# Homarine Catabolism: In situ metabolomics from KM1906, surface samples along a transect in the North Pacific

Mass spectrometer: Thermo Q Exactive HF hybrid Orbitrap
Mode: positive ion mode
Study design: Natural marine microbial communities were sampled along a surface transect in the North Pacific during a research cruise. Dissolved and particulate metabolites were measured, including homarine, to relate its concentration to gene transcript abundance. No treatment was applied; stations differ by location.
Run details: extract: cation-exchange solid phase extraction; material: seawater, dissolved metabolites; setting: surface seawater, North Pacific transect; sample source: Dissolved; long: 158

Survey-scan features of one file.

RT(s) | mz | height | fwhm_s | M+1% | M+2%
1203 | 379.901 | 1.9e4 | 100 | - | -
1203 | 111.081 | 1.8e4 | 65 | - | -
1203 | 112.087 | 1.6e4 | 20 | - | -
1203 | 217.950 | 2.1e4 | 122 | - | -
1203 | 111.040 | 1.7e4 | 12 | - | -
1203 | 353.935 | 1.6e4 | 65 | - | -
1204 | 228.105 | 2.0e4 | 142 | - | -
1206 | 174.113 | 1.6e4 | 22 | - | -
1207 | 153.091 | 2.1e4 | 26 | - | -
1207 | 210.197 | 2.1e4 | 9 | - | -
1207 | 115.051 | 2.0e4 | 31 | - | -
1207 | 198.149 | 1.8e4 | 42 | - | -
1207 | 314.887 | 1.8e4 | 103 | - | -
1207 | 144.043 | 1.7e4 | 12 | - | -
1207 | 172.116 | 1.5e4 | 7 | - | -
1208 | 358.919 | 1.6e4 | 8 | - | -
1209 | 200.968 | 2.2e4 | 175 | - | -
1210 | 378.863 | 2.4e4 | 70 | - | -
1210 | 240.142 | 1.9e4 | 33 | - | -
1211 | 216.160 | 1.7e4 | 31 | - | -
1211 | 352.937 | 1.7e4 | 33 | - | -
1211 | 139.075 | 1.7e4 | 34 | - | -
1212 | 258.916 | 1.6e4 | 51 | - | -
1213 | 424.264 | 1.7e4 | 25 | - | -
1214 | 274.894 | 2.8e4 | 41 | - | -
1214 | 230.175 | 1.5e4 | 30 | - | -
1215 | 261.121 | 1.7e4 | 18 | - | -
1215 | 89.060 | 1.7e4 | 23 | - | -
1215 | 407.933 | 1.6e4 | 24 | - | -
1216 | 232.114 | 1.7e4 | 11 | - | -
1217 | 186.149 | 1.6e4 | 41 | - | -
1217 | 70.041 | 1.7e4 | 24 | - | -
1217 | 176.962 | 1.7e4 | 18 | - | -
1218 | 98.061 | 1.7e4 | 7 | - | -
1220 | 318.939 | 3.4e4 | 58 | - | -
1220 | 376.938 | 2.5e4 | 10 | - | -
1220 | 234.116 | 2.4e4 | 38 | - | -
1220 | 321.914 | 2.3e4 | 38 | - | -
1220 | 211.097 | 2.1e4 | 55 | - | -
1220 | 119.062 | 1.9e4 | 9 | - | -
1220 | 125.091 | 1.9e4 | 15 | - | -
1220 | 139.112 | 1.9e4 | 20 | - | -
1220 | 374.857 | 1.6e4 | 41 | - | -
1220 | 457.879 | 1.5e4 | 20 | - | -
1221 | 210.930 | 1.8e4 | 39 | - | -
1221 | 94.046 | 1.7e4 | 27 | - | -
1221 | 210.196 | 1.6e4 | 28 | - | -
1221 | 106.066 | 1.5e4 | 12 | - | -
1222 | 186.953 | 3.4e4 | 92 | - | -
1222 | 227.245 | 2.3e4 | 53 | - | -
1222 | 180.940 | 2.0e4 | 23 | - | -
1222 | 416.374 | 1.6e4 | 44 | - | -
1222 | 502.880 | 1.6e4 | 27 | - | -
1222 | 404.859 | 1.5e4 | 32 | - | -
1222 | 218.984 | 1.5e4 | 47 | - | -
1223 | 370.982 | 4.2e4 | 96 | - | -
1223 | 311.945 | 4.0e4 | 151 | - | -
1223 | 315.921 | 2.5e4 | 75 | - | -
1223 | 165.068 | 1.6e4 | 16 | - | -
1224 | 141.051 | 7.3e4 | 161 | 14 | -
1224 | 335.945 | 2.8e4 | 47 | - | -
1226 | 127.087 | 1.6e4 | 33 | - | -
1228 | 334.090 | 1.8e4 | 42 | - | -
1228 | 469.939 | 1.8e4 | 55 | - | -
1228 | 482.837 | 1.7e4 | 9 | - | -
1229 | 412.889 | 3.1e4 | 26 | - | -
1230 | 249.185 | 1.6e4 | 13 | - | -
1230 | 172.153 | 3.4e4 | 108 | - | -
1230 | 226.904 | 1.5e4 | 23 | - | -
1231 | 233.123 | 1.6e4 | 62 | - | -
1231 | 220.932 | 1.5e4 | 20 | - | -
1232 | 127.076 | 1.7e4 | 154 | - | -
1233 | 104.107 | 1.7e4 | 29 | - | -
1233 | 340.268 | 1.5e4 | 14 | - | -
1234 | 124.041 | 3.2e4 | 68 | - | -
1234 | 356.989 | 2.0e4 | 91 | - | -
1234 | 207.018 | 1.9e4 | 26 | - | -
1234 | 182.027 | 1.7e4 | 45 | - | -
1234 | 355.369 | 1.7e4 | 28 | - | -
1234 | 93.045 | 1.5e4 | 13 | - | -
1235 | 185.117 | 1.7e4 | 52 | - | -
1235 | 352.937 | 1.5e4 | 14 | - | -
1237 | 164.971 | 1.8e4 | 121 | - | -
1237 | 209.154 | 1.8e4 | 55 | - | -
1237 | 125.096 | 1.7e4 | 26 | - | -
1237 | 214.255 | 1.6e4 | 11 | - | -
1238 | 300.977 | 1.6e4 | 6 | - | -
1238 | 338.909 | 1.5e4 | 18 | - | -
1239 | 174.113 | 1.5e4 | 19 | - | -
1240 | 208.935 | 3.8e4 | 197 | - | -
1241 | 113.060 | 1.9e4 | 93 | - | -
1241 | 537.863 | 1.7e4 | 20 | - | -
1242 | 346.982 | 4.7e4 | 193 | - | -
1242 | 256.984 | 3.6e4 | 126 | - | -
1242 | 122.097 | 1.8e4 | 146 | - | -
1244 | 230.916 | 3.0e4 | 102 | - | -
1244 | 467.119 | 1.7e4 | 40 | - | -
1244 | 178.123 | 1.6e4 | 24 | - | -
1244 | 373.946 | 3.8e4 | 76 | - | -
1245 | 146.926 | 1.5e4 | 48 | - | -
